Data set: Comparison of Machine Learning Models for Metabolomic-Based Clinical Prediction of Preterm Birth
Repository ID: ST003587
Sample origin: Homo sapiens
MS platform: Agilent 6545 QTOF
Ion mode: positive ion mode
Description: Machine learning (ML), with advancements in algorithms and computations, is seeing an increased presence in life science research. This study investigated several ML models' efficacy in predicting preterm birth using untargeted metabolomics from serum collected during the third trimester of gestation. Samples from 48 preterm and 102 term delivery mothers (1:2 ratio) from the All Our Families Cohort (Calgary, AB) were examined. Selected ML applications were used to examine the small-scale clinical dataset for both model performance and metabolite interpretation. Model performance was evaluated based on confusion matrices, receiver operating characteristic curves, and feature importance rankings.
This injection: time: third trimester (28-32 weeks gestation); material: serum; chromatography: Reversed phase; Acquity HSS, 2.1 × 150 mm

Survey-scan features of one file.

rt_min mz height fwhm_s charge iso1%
5.95 105.033 6.1e2 4 - -
5.96 149.059 1.4e3 4 - -
5.96 152.016 9.5e2 4 - -
5.96 325.156 5.9e2 4 - -
5.97 289.140 1.1e3 4 - -
5.97 327.176 7.8e2 4 - -
5.98 209.078 1.0e3 4 - -
5.98 139.112 9.4e2 3 - -
5.98 217.081 5.5e2 5 - -
5.98 195.098 2.5e3 4 1 13
5.99 333.143 2.5e3 3 1 22
5.99 125.541 5.8e2 3 - -
5.99 337.124 5.6e2 5 - -
6.00 144.138 1.3e3 3 - -
6.00 262.140 8.3e2 4 - -
6.00 177.007 6.1e2 63 - -
6.01 243.156 2.6e3 6 1 12
6.01 595.328 6.6e2 8 - -
6.02 283.114 1.1e3 3 - -
6.02 318.130 7.4e2 4 - -
6.02 346.195 7.7e2 8 2 46
6.03 295.151 1.4e3 6 - -
6.03 669.401 9.8e2 7 1 36
6.03 149.023 6.6e2 4 - -
6.04 181.122 7.7e2 4 - -
6.04 341.155 7.3e2 7 - -
6.05 271.150 3.1e3 6 - -
6.06 261.107 9.5e2 6 - -
6.06 111.080 1.1e3 4 - -
6.06 167.106 7.0e2 5 - -
6.08 247.153 2.7e3 5 1 15
6.08 313.160 1.2e3 8 - -
6.08 223.093 1.2e3 5 - -
6.08 164.069 6.0e2 7 - -
6.08 128.564 5.5e2 2 - -
6.08 177.148 6.8e2 4 - -
6.09 235.130 1.6e3 11 - -
6.09 163.567 3.0e3 5 - -
6.09 291.117 2.9e3 5 1 17
6.09 143.054 1.7e3 4 - -
6.09 387.197 6.8e2 5 - -
6.10 257.135 6.1e2 9 - -
6.10 317.192 1.3e3 3 - -
6.11 315.156 1.7e3 3 1 16
6.11 368.208 9.2e2 9 - -
6.11 233.114 1.8e3 15 - -
6.11 172.133 8.9e2 3 - -
6.12 369.151 2.7e3 6 1 17
6.12 124.112 5.6e2 4 - -
6.13 287.146 8.9e2 5 - -
6.13 250.141 5.6e2 4 - -
6.13 271.148 2.7e3 5 1 16
6.13 255.119 1.6e3 4 - -
6.13 253.140 1.2e3 8 - -
6.14 192.100 1.7e3 4 - -
6.14 508.315 1.2e3 9 - -
6.14 390.221 1.0e3 7 2 34
6.15 141.554 1.7e3 3 - -
6.15 249.109 1.3e3 13 - -
6.15 185.117 1.3e3 4 - -
6.15 247.092 5.7e2 4 - -
6.15 433.239 7.0e2 10 - -
6.16 339.176 7.4e2 5 - -
6.16 164.107 6.7e2 4 - -
6.17 315.176 1.7e3 3 - -
6.17 287.182 1.2e3 6 - -
6.18 285.096 2.1e3 4 - -
6.18 293.135 1.8e3 4 1 18
6.18 208.094 1.3e3 4 - -
6.18 232.989 7.9e2 4 - -
6.18 147.080 6.1e2 6 - -
6.19 233.075 1.1e3 4 - -
6.19 125.095 6.8e2 5 - -
6.19 254.970 6.3e2 4 - -
6.19 211.093 2.5e3 3 - -
6.19 171.101 7.5e2 4 - -
6.19 347.158 5.9e2 3 - -
6.20 265.140 1.1e3 16 - -
6.20 134.546 8.8e2 4 - -
6.20 227.059 7.4e2 3 - -
6.21 264.157 5.4e2 4 - -
6.21 318.129 1.2e3 3 - -
6.21 552.341 1.2e3 8 1 31
6.21 477.265 1.0e3 8 - -
6.21 412.234 6.4e2 9 - -
6.21 312.177 5.9e2 4 - -
6.24 361.218 8.4e2 3 - -
6.24 302.231 8.3e2 3 - -
6.24 238.109 5.5e2 6 - -
6.25 236.128 7.2e2 4 - -
6.26 241.140 6.5e2 5 - -
6.26 331.171 5.2e2 3 - -
6.26 237.109 2.9e3 4 - -
6.26 180.048 1.6e3 4 - -
6.26 434.247 5.3e2 9 - -
6.27 521.291 1.0e3 8 - -
6.27 305.134 8.4e2 7 - -
6.27 341.192 7.7e2 3 - -
6.27 231.098 6.1e2 6 - -
6.28 205.083 2.2e3 4 - -
6.29 359.202 7.9e2 4 - -
6.30 355.171 7.6e2 3 - -
6.31 639.391 3.1e3 8 1 25
6.31 267.120 3.0e3 4 1 15
6.31 105.033 1.1e3 3 - -
6.31 179.104 7.4e2 5 - -
6.32 303.119 2.9e3 4 1 17
6.32 285.166 9.1e2 4 - -
6.33 223.093 1.7e3 4 - -
6.33 242.175 1.6e3 3 - -
6.33 303.083 9.7e2 4 - -
6.33 326.981 8.1e2 4 - -
6.34 565.317 1.0e3 8 - -
6.34 281.135 8.9e2 11 - -
6.34 247.093 5.8e2 4 - -
6.34 261.109 2.0e3 4 - -
6.34 341.155 1.9e3 4 - -
6.34 499.249 1.4e3 5 1 32
6.34 323.145 6.4e2 13 - -
6.34 126.549 5.9e2 5 - -
6.36 683.416 1.8e3 7 1 27
6.37 227.126 6.7e2 14 - -
6.37 353.705 5.3e2 8 - -
6.37 209.114 3.3e3 7 1 14
6.37 169.122 5.6e2 16 - -
6.39 353.203 1.5e3 8 - -
6.39 299.145 7.8e2 4 - -
6.39 212.164 6.4e2 3 - -
6.39 252.156 2.2e3 3 - -
6.39 235.094 2.1e3 4 - -
6.39 292.189 8.1e2 3 - -
6.40 375.717 6.4e2 8 - -
6.40 197.115 6.7e2 4 - -
6.40 223.149 5.4e2 8 - -
6.41 81.520 8.9e2 78 - -
6.41 609.344 8.6e2 8 - -
6.41 403.228 6.3e2 5 - -
6.41 279.155 8.3e2 15 - -
6.41 727.442 7.8e2 9 - -
6.42 285.130 8.6e2 4 - -
6.42 279.119 5.6e2 13 - -
6.42 202.082 5.4e2 3 - -
6.42 375.216 2.0e3 8 - -
6.43 134.096 2.7e3 3 - -
6.43 122.096 1.5e3 4 - -
6.45 293.135 2.4e3 4 1 16
6.45 397.730 6.5e2 8 - -
6.45 243.156 3.7e3 6 1 13
6.45 389.250 2.9e3 6 1 18
6.45 151.111 7.4e2 14 - -
6.45 123.044 5.5e2 3 - -
6.46 653.369 6.6e2 7 - -
6.46 369.150 2.9e3 5 1 18
6.46 195.098 9.2e2 5 - -
6.46 327.176 7.9e2 5 - -
6.46 329.156 6.1e2 8 - -
6.47 397.229 1.6e3 9 - -
6.47 309.129 1.1e3 4 - -
6.47 495.218 5.8e2 4 - -
6.47 341.192 6.1e2 4 - -
6.48 246.242 1.7e3 4 - -
6.48 265.103 6.4e2 11 - -
6.49 433.276 1.8e3 8 1 22
6.49 340.208 1.2e3 3 - -
6.49 241.104 8.0e2 4 - -
6.50 104.038 7.7e2 13 - -
6.52 339.176 1.5e3 4 - -
6.52 214.143 1.1e3 3 - -
6.52 133.101 5.8e2 15 - -
6.52 419.242 1.3e3 8 2 43
6.52 216.195 1.2e3 3 - -
6.53 107.085 6.3e2 16 - -
6.53 477.302 3.0e3 9 1 22
6.53 219.174 8.9e2 4 - -
6.53 302.031 6.4e2 3 - -
6.54 441.255 1.1e3 9 - -
6.55 124.551 7.5e2 14 - -
6.55 251.161 5.9e2 13 - -
6.55 236.089 5.3e2 3 - -
6.55 279.203 1.6e3 3 - -
6.56 287.182 1.9e3 8 - -
6.56 219.097 6.3e2 8 - -
6.56 382.205 6.2e2 9 - -
6.56 237.145 2.6e3 8 1 15
6.56 280.188 2.6e3 5 1 17
6.56 178.099 1.5e3 3 - -
6.57 291.119 8.6e2 4 - -
6.57 121.088 3.7e3 4 - -
6.58 227.104 3.5e3 3 1 13
6.58 263.124 1.3e3 7 - -
6.58 122.096 1.8e3 5 - -
6.58 253.140 1.4e3 7 - -
6.58 216.099 1.1e3 4 - -
6.59 485.281 5.7e2 7 - -
6.59 463.269 9.7e2 7 2 48
6.59 241.141 6.6e2 7 - -
6.60 267.120 1.6e3 5 - -
6.61 233.114 4.1e3 4 1 13
6.62 243.158 3.2e3 3 1 13
6.62 261.169 2.9e3 3 1 15
6.62 170.575 1.8e3 4 - -
6.62 171.138 8.5e2 4 - -
6.62 150.062 7.3e2 3 - -
6.62 299.116 6.5e2 4 - -
6.63 565.354 4.0e3 9 1 25
6.63 305.133 2.1e3 4 1 18
6.63 214.143 1.6e3 4 - -
6.64 331.208 3.3e3 6 - -
6.64 352.172 2.6e3 3 1 18
6.65 285.130 8.8e2 5 - -
6.68 241.177 9.8e2 3 - -
6.68 142.562 6.5e2 3 - -
6.68 231.099 5.9e2 3 - -
6.68 257.135 9.5e2 6 - -
6.68 247.130 6.8e2 13 - -
6.69 331.150 9.2e2 4 - -
6.69 227.125 6.2e2 4 - -
6.69 285.166 2.2e3 7 1 17
6.69 311.145 8.6e2 11 - -
6.71 147.030 8.9e2 79 - -
6.71 183.988 5.3e2 4 - -
6.71 653.406 3.4e3 8 1 26
6.71 313.161 1.7e3 5 - -
6.71 192.135 6.5e2 3 - -
6.71 248.128 5.3e2 5 - -
6.72 698.435 6.7e2 8 - -
6.72 280.187 6.3e2 3 - -
6.72 223.130 5.6e2 6 - -
6.73 375.234 2.6e3 4 1 19
6.73 271.114 1.8e3 5 - -
6.73 325.160 6.0e2 6 - -
6.73 360.712 5.8e2 10 - -
6.73 697.433 1.8e3 8 - -
6.73 535.306 5.7e2 13 - -
6.75 360.211 1.7e3 10 - -
6.76 301.161 1.5e3 7 - -
6.76 208.133 1.2e3 5 - -
6.76 207.098 5.6e2 6 - -
6.76 741.458 1.0e3 10 1 32
6.77 406.218 1.7e3 9 - -
6.77 261.108 1.3e3 3 - -
6.77 382.725 9.3e2 9 - -
6.77 340.210 7.2e2 3 - -
6.77 148.562 7.1e2 4 - -
6.77 199.132 6.4e2 3 - -
6.77 227.125 8.5e2 4 - -
6.77 255.090 5.3e2 4 - -
6.78 237.145 2.4e3 4 - -
6.78 382.224 2.5e3 9 1 11
6.78 579.333 8.5e2 11 - -
6.79 237.109 2.7e3 5 - -
6.79 404.237 2.3e3 9 2 43
6.79 158.153 8.5e2 5 - -
6.79 334.236 1.1e3 4 - -
6.79 123.080 7.3e2 8 - -
6.79 112.059 6.6e2 4 - -
6.79 91.546 5.5e2 2 - -
6.80 419.260 1.3e3 7 1 21
6.80 329.192 2.2e3 6 1 18
6.80 785.484 6.1e2 9 - -
6.80 142.122 5.6e2 4 - -
6.81 267.120 9.3e2 12 - -
6.82 426.250 2.0e3 8 - -
6.82 277.104 1.5e3 4 - -
6.82 183.101 7.9e2 14 - -
6.82 623.359 7.5e2 9 - -
6.82 126.549 1.1e3 4 - -
6.82 210.146 9.8e2 3 - -
6.82 217.081 9.3e2 3 - -
6.82 231.098 6.7e2 5 - -
6.83 155.106 8.9e2 4 - -
6.83 345.187 1.3e3 6 - -
6.83 426.752 9.7e2 9 2 34
6.83 211.595 9.5e2 6 - -
6.83 339.176 7.2e2 6 - -
6.84 425.213 8.2e2 4 - -
6.84 177.088 7.1e2 4 - -
6.84 292.189 1.5e3 6 1 24
6.84 585.269 9.8e2 4 1 37
6.84 463.286 6.6e2 7 - -
6.85 407.203 9.6e2 4 - -
6.85 271.189 6.7e2 3 - -
6.85 667.385 5.4e2 10 - -
6.86 515.244 5.2e2 4 - -
6.87 448.263 1.6e3 9 - -
6.87 277.140 1.3e3 6 - -
6.87 219.174 7.9e2 4 - -
6.88 470.276 1.4e3 8 - -
6.88 205.119 1.1e3 7 - -
6.88 327.176 3.8e3 6 1 16
6.88 269.171 1.3e3 4 - -
6.88 448.765 7.9e2 8 - -
6.88 315.177 6.5e2 4 - -
6.89 389.213 1.4e3 7 - -
6.89 308.185 5.5e2 4 - -
6.89 263.161 1.3e3 4 - -
6.89 264.157 8.3e2 4 - -
6.90 373.218 1.3e3 7 1 21
6.90 470.778 9.0e2 6 - -
6.90 337.124 1.1e3 4 - -
6.90 323.146 6.9e2 9 - -
6.90 267.155 5.7e2 2 - -
6.91 195.137 1.4e3 7 - -
6.91 238.146 1.4e3 4 - -
6.91 492.289 9.6e2 9 2 63
6.91 230.175 6.8e2 6 - -
6.91 473.234 5.6e2 4 - -
6.92 263.125 1.2e3 6 - -
6.92 301.198 9.9e2 6 - -
6.92 167.065 8.7e2 5 - -
6.92 326.051 8.1e2 5 - -
6.92 355.171 7.6e2 5 - -
6.92 295.070 6.7e2 4 - -
6.92 125.096 3.7e3 4 1 9
6.92 157.122 3.2e3 3 - -
6.92 132.549 3.1e3 4 - -
6.92 203.127 2.2e3 3 - -
6.92 153.091 1.9e3 3 - -
6.92 107.086 1.2e3 4 - -
6.92 271.151 1.1e3 5 - -
6.92 298.073 9.4e2 4 - -
6.92 458.158 7.5e2 2 - -
6.92 310.086 6.5e2 3 - -
6.92 202.120 6.2e2 3 - -
6.92 332.068 5.9e2 4 - -
6.92 97.101 5.3e2 3 - -
6.93 282.101 1.8e3 4 - -
6.93 142.056 1.8e3 4 - -
6.93 302.044 1.4e3 4 - -
6.93 471.192 9.5e2 3 - -
6.93 465.176 8.8e2 3 - -
6.93 162.068 7.4e2 5 - -
6.93 91.054 5.9e2 5 - -
6.93 300.073 5.6e2 3 - -
6.93 309.061 5.5e2 5 - -
6.93 112.036 1.5e3 4 - -
6.93 287.080 1.3e3 4 - -
6.93 198.185 1.2e3 3 - -
6.93 417.244 7.9e2 8 - -
6.93 304.069 5.9e2 5 - -
6.94 209.117 2.9e3 4 - -
6.94 212.019 2.0e3 4 1 14
6.94 135.080 1.7e3 4 - -
6.94 490.274 6.1e2 3 - -
6.94 180.174 5.9e2 2 - -
6.94 223.094 2.4e3 4 - -
6.94 241.119 1.4e3 4 - -
6.94 288.154 7.9e2 3 - -
6.94 162.086 7.3e2 3 - -
6.94 514.302 7.1e2 9 - -
6.95 411.227 7.4e2 9 2 34
6.96 163.038 2.8e3 3 - -
6.96 217.047 1.8e3 4 - -
6.96 433.239 9.3e2 7 - -
6.96 439.192 8.1e2 3 - -
6.96 423.197 2.2e3 4 1 25
6.96 158.153 1.0e3 4 - -
6.97 279.038 1.6e3 3 - -
6.97 137.522 5.6e2 4 - -
6.98 355.208 1.3e3 3 - -
6.98 169.086 5.8e2 14 - -
6.98 193.119 3.7e3 7 - -
6.98 249.109 7.1e2 6 - -
6.99 251.161 1.6e3 13 - -
6.99 536.315 7.0e2 7 - -
7.00 265.104 2.8e3 3 1 11
7.00 367.135 1.0e3 4 - -
7.00 477.265 6.1e2 8 - -
7.00 237.109 2.2e3 5 1 14
7.00 337.161 1.4e3 8 - -
7.01 96.960 6.2e2 57 - -
7.01 461.271 6.5e2 7 - -
7.02 295.114 6.9e2 5 - -
7.02 209.151 6.2e2 4 - -
7.03 125.986 2.8e3 92 - -
7.03 158.962 3.1e3 88 - -
7.03 142.976 1.2e3 12 - -
7.04 186.148 1.6e3 4 - -
7.04 173.165 5.9e2 4 - -
7.04 118.122 5.4e2 90 - -
7.05 283.151 6.5e2 5 - -
7.05 233.114 1.7e3 9 - -
7.05 483.254 6.7e2 3 - -
7.05 383.203 5.8e2 5 - -
7.06 337.197 5.9e2 4 - -
7.06 236.161 3.0e3 8 1 13
7.06 491.317 7.6e2 8 - -
7.07 292.151 2.2e3 3 - -
7.07 447.291 1.1e3 7 - -
7.07 230.048 9.6e2 4 - -
7.07 236.065 5.7e2 3 - -
7.08 221.114 1.8e3 5 - -
7.08 189.022 1.1e3 4 - -
7.08 133.064 9.4e2 4 - -
7.08 119.086 9.0e2 4 - -
7.08 291.018 5.7e2 4 - -
7.08 223.130 1.2e3 5 - -
7.08 235.027 9.0e2 4 - -
7.08 151.075 7.7e2 4 - -
7.09 421.181 1.8e3 3 1 26
